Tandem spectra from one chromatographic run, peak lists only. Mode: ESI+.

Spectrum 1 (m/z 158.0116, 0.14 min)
134.992	35
116.983	5
98.987	100
56.967	57
56.051	11

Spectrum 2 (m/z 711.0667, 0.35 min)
658.027	3
605.027	2
552.028	2
551.030	3
550.030	1
499.027	10
497.030	10
495.033	2
446.027	18
444.031	25
442.033	6
393.027	5
391.030	10
389.033	3
340.028	36
338.031	100
336.034	52
287.026	3
285.030	14
283.033	10
179.030	9
177.033	14

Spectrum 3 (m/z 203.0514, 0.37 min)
203.053	12
198.094	2
167.087	4
165.071	7
162.132	2
162.111	100
152.057	6
120.967	58

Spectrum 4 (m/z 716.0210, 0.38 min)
633.789	4
342.937	8
294.876	6
292.890	2
292.873	3
284.976	3
278.903	3
276.895	6
268.998	44
268.847	2
268.831	8
260.928	73
244.955	6
244.782	1
234.923	2
222.991	2
203.051	10
202.969	20
186.995	100
178.936	3
178.925	4
162.951	3
162.112	24
156.047	1
136.942	8
114.894	3
112.895	3

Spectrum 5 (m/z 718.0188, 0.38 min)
686.807	9
484.710	4
458.879	4
398.929	4
372.029	4
355.999	6
342.930	15
300.950	14
294.870	8
292.876	14
276.902	11
270.822	6
268.997	49
268.827	15
260.928	94
244.947	8
234.914	7
218.941	11
203.054	12
202.967	21
191.983	4
186.994	100
178.923	7
162.133	6
162.112	16
136.939	16
114.891	4
112.894	6

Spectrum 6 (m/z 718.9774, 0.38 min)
620.886	36
620.723	14
562.929	26
554.856	56
538.880	71
522.905	12
480.927	18
472.856	14
464.953	19
456.882	48
440.905	27
398.922	11
374.878	14
316.919	25
300.946	36
294.874	15
292.875	100
276.900	42
268.997	50
268.830	22
260.926	89
234.916	21
218.944	32
202.969	17
186.995	70
162.112	13
136.940	23
112.896	17

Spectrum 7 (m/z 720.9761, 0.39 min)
718.862	89
620.887	40
562.928	21
556.853	23
554.858	41
540.877	35
538.884	55
522.906	16
480.925	14
464.948	14
458.880	27
456.882	44
442.907	14
440.908	26
398.924	15
332.894	15
316.918	34
300.946	43
294.873	46
292.875	100
278.899	16
276.901	48
268.998	14
268.831	15
260.928	41
218.942	21
186.995	14
136.939	15

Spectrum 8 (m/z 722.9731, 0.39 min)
720.859	87
720.696	21
718.859	78
638.846	20
620.885	31
562.925	28
556.852	39
554.858	49
540.877	44
538.883	66
480.926	23
464.955	18
458.876	36
456.884	46
442.905	26
440.908	30
398.921	22
316.918	49
300.946	51
294.872	95
292.875	100
278.897	42
276.902	55
268.830	21
260.929	20
234.916	20
218.943	34
136.940	20

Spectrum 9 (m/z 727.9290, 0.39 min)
727.927	29
722.864	41
720.863	80
720.700	23
718.864	71
624.894	20
563.930	24
556.857	28
554.859	21
547.956	28
540.883	35
538.880	47
466.779	27
458.877	39
456.881	33
442.908	19
440.902	19
316.921	50
300.945	47
294.872	81
292.875	100
284.971	21
278.896	22
276.897	28
268.828	20
234.916	29
218.944	30
136.940	21

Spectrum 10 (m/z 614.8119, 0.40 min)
614.805	5
516.886	7
516.865	8
514.861	8
449.002	4
448.975	28
448.817	4
434.849	5
367.030	4
336.891	5
334.891	8
320.914	3
318.919	7
316.918	6
300.940	3
294.873	10
292.876	19
284.971	100
268.998	6
268.829	7
238.915	5
236.914	7
220.940	4
218.941	5
202.968	54
186.992	10
138.937	9
136.940	14

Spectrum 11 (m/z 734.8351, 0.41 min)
734.836	58
636.860	28
614.849	13
614.824	21
578.897	12
570.826	14
554.859	37
538.880	15
516.880	14
514.879	13
472.858	21
456.881	26
448.978	39
366.978	11
336.895	11
332.896	13
318.918	19
316.920	27
300.945	20
294.872	15
292.874	84
284.972	100
276.899	14
236.917	15
234.914	15
218.942	22
202.968	53
136.938	15

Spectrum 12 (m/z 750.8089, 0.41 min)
750.811	40
734.838	47
652.828	20
636.859	20
578.905	10
570.832	35
554.857	52
538.883	11
516.866	12
496.897	8
488.826	10
480.930	9
472.854	36
456.880	28
448.979	19
398.919	9
374.875	9
332.892	9
316.920	31
308.849	10
300.944	18
292.875	100
284.971	42
276.901	14
234.915	16
218.942	17
202.968	17
136.940	10

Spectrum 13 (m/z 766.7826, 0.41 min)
766.785	23
750.812	35
734.835	25
668.803	16
652.835	19
636.860	10
594.877	11
586.805	18
578.899	11
570.833	45
554.858	31
496.898	13
488.827	26
480.924	12
472.853	41
456.881	22
448.979	11
414.896	10
398.920	11
390.851	10
316.918	35
308.849	16
300.945	14
292.874	100
284.970	18
276.900	14
234.915	15
218.942	15

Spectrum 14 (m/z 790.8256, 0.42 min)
790.828	57
776.849	52
766.786	18
750.811	18
734.840	15
692.849	22
678.879	21
610.851	49
596.872	27
594.874	62
580.897	15
578.901	14
570.827	24
554.856	16
512.871	42
498.897	27
496.898	61
472.855	17
414.896	34
398.924	21
332.893	52
318.918	24
316.919	100
300.945	21
292.876	27
234.916	42
218.941	28
136.939	15

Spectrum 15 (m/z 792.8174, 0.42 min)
792.827	42
790.825	48
776.851	30
766.789	12
750.814	12
694.847	15
692.850	24
612.847	34
610.847	39
596.875	36
594.875	56
580.901	12
570.829	14
514.870	19
512.872	45
498.895	20
496.899	50
416.897	11
414.894	42
398.920	19
334.892	16
332.893	57
318.917	22
316.919	100
300.947	18
234.917	42
218.942	27
136.941	10

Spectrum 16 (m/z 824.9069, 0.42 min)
824.909	64
792.827	48
790.833	40
776.861	19
692.853	18
644.928	21
612.850	36
610.849	45
596.876	41
594.878	54
578.904	18
570.835	16
562.928	25
546.952	18
514.867	31
512.872	41
498.898	32
496.900	52
480.925	28
464.950	26
414.896	39
398.921	22
332.893	49
318.917	30
316.918	100
300.947	36
234.917	40
218.942	33

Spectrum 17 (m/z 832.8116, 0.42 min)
832.816	55
824.909	80
792.823	58
790.831	41
776.859	31
692.850	35
644.928	31
612.844	30
610.856	41
596.873	57
594.878	53
562.928	54
546.954	29
512.871	47
498.895	29
496.898	63
480.924	48
472.852	32
464.950	42
414.896	36
398.921	33
332.893	48
318.915	35
316.918	100
300.946	64
292.874	47
234.917	33
218.946	36

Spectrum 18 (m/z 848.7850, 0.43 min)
848.793	55
832.814	87
824.911	79
792.819	36
790.832	36
750.814	42
734.841	27
612.848	32
610.849	44
596.869	47
594.873	64
578.895	30
570.832	50
562.921	47
554.863	82
514.870	33
512.877	40
498.896	40
496.900	58
480.926	51
472.856	62
414.895	36
398.924	28
332.892	39
316.919	100
300.945	49
292.875	100
234.916	29

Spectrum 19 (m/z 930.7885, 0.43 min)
930.793	85
914.811	69
848.785	58
832.840	41
832.807	59
824.911	83
776.854	43
750.814	56
734.836	66
652.831	49
636.854	34
612.852	40
610.856	40
596.883	55
594.873	40
570.834	100
562.926	44
554.855	93
512.874	47
496.896	51
480.922	49
472.855	95
456.884	48
332.894	46
316.920	92
300.946	44
292.874	94
234.917	47

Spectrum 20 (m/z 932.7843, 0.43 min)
930.795	48
914.826	64
848.788	40
832.815	64
824.914	55
792.811	25
750.806	47
734.832	65
692.857	25
652.829	42
610.848	43
596.872	28
594.873	37
578.911	25
570.827	37
562.926	34
554.858	100
496.900	42
488.829	34
480.923	31
472.854	40
456.884	38
414.896	26
398.924	32
332.893	28
316.921	66
300.948	50
292.877	59

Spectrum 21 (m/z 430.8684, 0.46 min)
367.181	12
367.017	5
366.961	4
335.190	4
335.165	2
335.133	13
334.918	3
334.888	2
333.174	7
332.892	21
319.123	3
319.091	18
318.911	3
284.970	34
282.002	3
269.014	2
268.999	2
268.150	3
236.915	22
234.915	100
221.957	2
202.967	25
192.904	8
186.993	5
176.877	5
138.946	1
138.937	4
136.940	58

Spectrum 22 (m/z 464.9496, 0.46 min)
464.955	5
431.219	13
430.869	5
428.944	2
382.964	4
366.973	5
335.145	8
334.894	4
333.166	5
332.892	28
319.094	12
300.947	15
284.974	26
268.999	3
268.829	3
251.025	4
250.094	3
236.914	13
234.917	100
220.950	4
218.960	3
218.942	10
202.970	15
186.994	3
176.877	3
138.938	2
136.940	71
120.963	4

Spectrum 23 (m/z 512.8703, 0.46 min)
512.868	18
465.275	20
465.239	7
464.945	11
431.260	4
431.221	12
431.180	5
430.859	4
414.892	19
367.184	9
366.975	21
335.114	15
334.888	9
333.157	4
332.890	35
319.091	20
318.922	4
316.925	15
300.945	42
284.970	41
268.997	14
236.916	15
234.915	100
220.196	5
218.943	30
202.966	21
176.873	5
136.940	65

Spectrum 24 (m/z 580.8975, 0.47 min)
580.898	9
512.870	11
482.926	5
465.273	13
464.968	7
464.951	9
421.262	5
414.896	19
370.999	14
367.184	7
366.975	7
340.879	10
335.157	16
333.147	5
333.114	5
332.892	32
319.094	16
318.913	9
316.918	18
300.945	37
284.972	47
268.831	6
236.915	18
234.917	100
218.941	18
202.966	21
176.871	6
136.938	36

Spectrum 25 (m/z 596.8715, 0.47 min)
581.331	31
581.236	22
520.865	23
482.924	20
465.265	40
464.948	20
414.895	10
366.963	19
335.226	14
334.882	10
333.121	10
332.890	36
318.918	24
316.918	44
300.962	11
300.945	35
295.102	16
284.972	31
283.105	10
236.910	23
234.916	100
220.939	10
218.943	35
202.966	21
186.987	11
176.875	31
160.900	28
136.939	17

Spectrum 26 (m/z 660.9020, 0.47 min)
596.859	12
581.347	18
581.329	12
581.241	36
580.903	8
512.894	20
512.871	26
498.912	11
465.260	12
464.943	27
464.786	8
431.219	14
416.879	27
414.905	20
332.895	71
324.906	8
318.917	24
316.921	28
300.942	52
284.971	39
268.988	9
236.914	18
234.918	100
220.942	15
218.941	42
202.969	27
176.874	19
136.938	26

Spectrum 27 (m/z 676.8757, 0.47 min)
596.873	20
581.220	23
513.216	33
513.189	18
498.899	33
496.907	27
480.920	25
464.952	28
431.211	17
430.855	17
425.138	25
400.912	32
335.161	24
333.178	22
332.894	73
319.102	32
318.916	44
316.921	76
300.947	84
284.971	59
236.914	29
234.916	100
218.959	17
218.941	34
202.971	23
176.876	29
160.901	25
136.940	42

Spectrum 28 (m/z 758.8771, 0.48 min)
677.091	17
660.893	28
596.883	16
594.854	27
581.317	26
581.235	61
512.858	30
496.905	34
480.951	19
465.256	28
464.950	40
454.163	21
438.892	18
431.219	23
425.147	51
425.130	35
414.904	40
332.888	50
319.090	22
318.913	78
316.918	88
300.947	47
300.940	30
284.966	22
236.915	30
234.916	100
218.941	76
202.970	34

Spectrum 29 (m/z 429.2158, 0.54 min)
429.216	100
420.970	1
415.211	97
414.006	1
401.179	1
387.163	1
369.003	2
351.207	2
351.194	2
351.168	1
351.096	1
341.162	1
327.147	2
325.228	1
295.114	3
281.147	3
281.136	1
277.177	2
277.099	2
277.082	4
266.151	4
218.941	2
147.065	2
135.079	17
133.063	4
119.085	32
117.072	2
115.056	3

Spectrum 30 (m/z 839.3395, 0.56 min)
839.340	11
521.308	8
473.264	2
453.167	100
425.136	24
415.210	1

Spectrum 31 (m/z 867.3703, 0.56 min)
867.369	39
839.339	1
455.058	4
454.881	5
454.722	8
454.557	16
454.411	5
454.380	6
454.245	6
454.059	6
453.167	100
451.724	3
425.136	1

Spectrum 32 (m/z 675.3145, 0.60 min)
658.475	1
579.348	100
577.515	1
558.419	41
558.328	2
541.394	14
519.185	2
516.330	11
502.314	61
502.260	2
475.150	3
460.268	36
457.252	2
455.161	1
453.170	8
437.194	23
415.213	20
295.117	1
291.217	1
281.133	2
233.173	2
175.130	2

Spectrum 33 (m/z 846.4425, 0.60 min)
846.438	40
579.349	1
432.237	56
430.859	1
415.210	100
413.887	2
397.201	3
295.118	3
281.139	12
135.081	4
119.086	13

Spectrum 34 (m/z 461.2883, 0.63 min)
434.245	11
417.218	88
416.215	100
415.211	10
399.209	2
398.203	2
296.122	2
295.119	2
283.144	3
282.142	10
281.139	7
147.064	2
136.084	10
135.080	21
133.065	1
129.054	2
120.089	34
119.086	63
117.070	1

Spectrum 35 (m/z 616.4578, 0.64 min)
616.461	100
599.435	25
581.436	1
462.310	2
462.275	59
462.161	1
461.273	89
460.804	2
434.251	3
417.217	41
416.214	51
415.247	1
415.212	6
367.265	1
349.261	3
309.227	1
291.217	3
283.143	2
282.141	3
281.139	3
233.173	6
175.132	14
157.122	1
136.084	1
135.079	2
119.085	2
117.090	2
59.051	4

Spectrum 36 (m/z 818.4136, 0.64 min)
818.414	15
616.463	100
599.435	26
465.349	1
462.276	28
461.274	36
453.173	1
434.254	1
432.238	39
417.217	19
416.214	24
415.211	77
404.205	6
387.186	15
349.256	2
295.127	2
291.215	4
283.144	1
282.141	1
281.139	6
233.175	5
175.132	6
135.080	4
119.086	14

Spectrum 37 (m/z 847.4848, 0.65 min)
616.462	2
433.243	45
432.238	46
416.216	91
415.211	100
398.204	1
397.201	1
295.118	2
282.142	3
281.139	7
135.081	4
120.089	4
119.086	12

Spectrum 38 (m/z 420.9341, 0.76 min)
361.224	9
361.105	16
356.978	25
334.224	3
332.008	6
319.065	20
305.171	9
293.013	11
287.147	100
277.005	5
262.976	5
217.108	2
215.127	11
185.119	13
185.095	9
171.155	4
171.102	4
171.085	6
157.104	8
156.128	2
153.074	61
142.076	6
135.064	6
133.076	2
133.062	15
130.046	6
125.038	13

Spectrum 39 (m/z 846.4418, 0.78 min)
846.442	20
460.269	2
432.238	45
415.210	100
413.889	1
397.200	2
295.117	1
281.138	7
135.080	2
119.086	10

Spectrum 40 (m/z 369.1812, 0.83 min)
369.185	55
352.247	1
324.139	2
313.121	100
257.057	11
227.045	9
175.016	11
173.093	3
157.100	2
147.119	6
147.079	3
133.063	3
129.067	2
128.060	1
119.087	2
115.059	1
83.051	6
57.071	5
55.057	5

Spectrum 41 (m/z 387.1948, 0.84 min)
387.194	69
374.182	3
373.181	2
370.185	97
369.312	2
369.282	3
369.182	41
331.130	59
314.123	73
313.120	100
291.134	2
283.111	2
275.066	6
258.060	5
257.056	15
235.073	3
231.076	3
228.052	3
227.046	6
176.020	2
175.015	36
173.129	4
173.094	2
159.118	2
147.116	3
133.064	3
83.050	3
57.070	2

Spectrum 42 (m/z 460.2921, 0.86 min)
453.167	21
415.212	100
397.200	2
295.117	2
281.138	13
147.065	2
135.080	21
133.064	2
129.054	2
119.086	59
107.085	1

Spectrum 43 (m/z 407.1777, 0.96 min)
381.131	33
381.110	100
381.094	76
190.962	36
128.976	20

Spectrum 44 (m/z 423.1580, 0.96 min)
423.157	68
407.182	100
407.154	8
407.130	11
406.171	5
406.156	3
381.273	2
381.227	3
381.168	5
381.109	24
351.091	13
175.009	1
133.066	3

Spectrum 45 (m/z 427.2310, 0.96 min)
427.235	13
423.350	2
423.204	5
423.157	80
410.356	4
410.326	5
410.165	5
407.287	3
407.250	6
407.183	100
407.142	6
407.127	8
406.162	10
381.273	2
381.185	6
381.151	2
381.111	28
351.099	3
350.110	3
350.098	4
340.229	3
284.178	2
283.177	2
175.015	4
135.080	2
133.060	2
119.083	7
59.062	25

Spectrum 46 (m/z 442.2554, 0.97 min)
442.259	100
427.337	5
427.284	2
427.237	11
427.163	2
427.140	11
423.185	2
423.156	27
410.318	4
407.182	41
407.128	2
406.166	4
397.200	28
381.112	10
350.092	3
263.127	19
247.131	1
217.119	1
199.113	3
171.115	2
159.113	2
157.105	2
135.079	11
133.099	2
133.065	7
129.056	2
119.086	85
117.070	2

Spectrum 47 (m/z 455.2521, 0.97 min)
455.255	17
442.317	1
442.259	100
440.910	1
427.348	5
427.243	2
427.224	4
427.139	7
423.154	20
410.323	2
407.182	30
407.136	2
406.169	2
397.201	29
381.111	5
351.102	1
284.179	1
263.127	19
247.134	3
217.123	1
199.111	1
159.118	1
135.081	5
133.066	3
119.084	3
59.063	19

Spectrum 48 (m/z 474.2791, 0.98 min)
474.278	48
457.258	22
455.253	23
455.169	32
442.259	59
439.249	47
427.238	4
427.143	5
423.157	9
415.213	4
407.183	12
407.126	3
397.202	24
381.112	4
319.154	3
305.174	7
263.128	51
261.112	30
199.112	4
177.127	6
161.132	17
135.080	16
133.103	5
133.064	9
129.055	3
119.086	100
111.043	3
59.063	13

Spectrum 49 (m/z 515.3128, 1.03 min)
515.311	100
498.259	2
439.321	3
439.247	13
439.199	26
439.157	10
421.349	2
388.276	5
388.212	31
388.142	2
385.309	5
385.275	3
371.200	28
353.222	2
343.231	2
343.155	11
315.136	20
305.177	2
261.111	11
259.076	3
251.131	3
235.073	3
185.134	2
175.016	5
163.075	13
133.066	4
119.087	3
59.063	53

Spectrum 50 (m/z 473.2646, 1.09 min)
473.267	73
451.220	2
409.190	4
391.296	3
391.281	10
391.220	2
391.189	15
391.164	25
331.051	1
331.036	1
321.241	39
209.079	2
173.098	1
167.033	7
149.023	33
59.063	100
58.899	1

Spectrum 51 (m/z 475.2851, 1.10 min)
473.357	2
473.332	6
473.265	100
473.137	3
458.261	3
440.251	12
428.218	1
392.394	1
391.304	3
391.280	6
391.189	18
391.163	8
331.045	2
321.240	24
279.165	4
264.133	2
262.116	3
261.112	4
191.069	2
167.037	3
162.136	2
149.024	12
135.078	2
133.064	3
120.090	11
119.085	18
117.069	3
59.063	4

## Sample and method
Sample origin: Homo sapiens
Study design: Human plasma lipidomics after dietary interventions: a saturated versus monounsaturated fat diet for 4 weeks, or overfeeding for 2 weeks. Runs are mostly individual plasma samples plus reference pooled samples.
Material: plasma
Study: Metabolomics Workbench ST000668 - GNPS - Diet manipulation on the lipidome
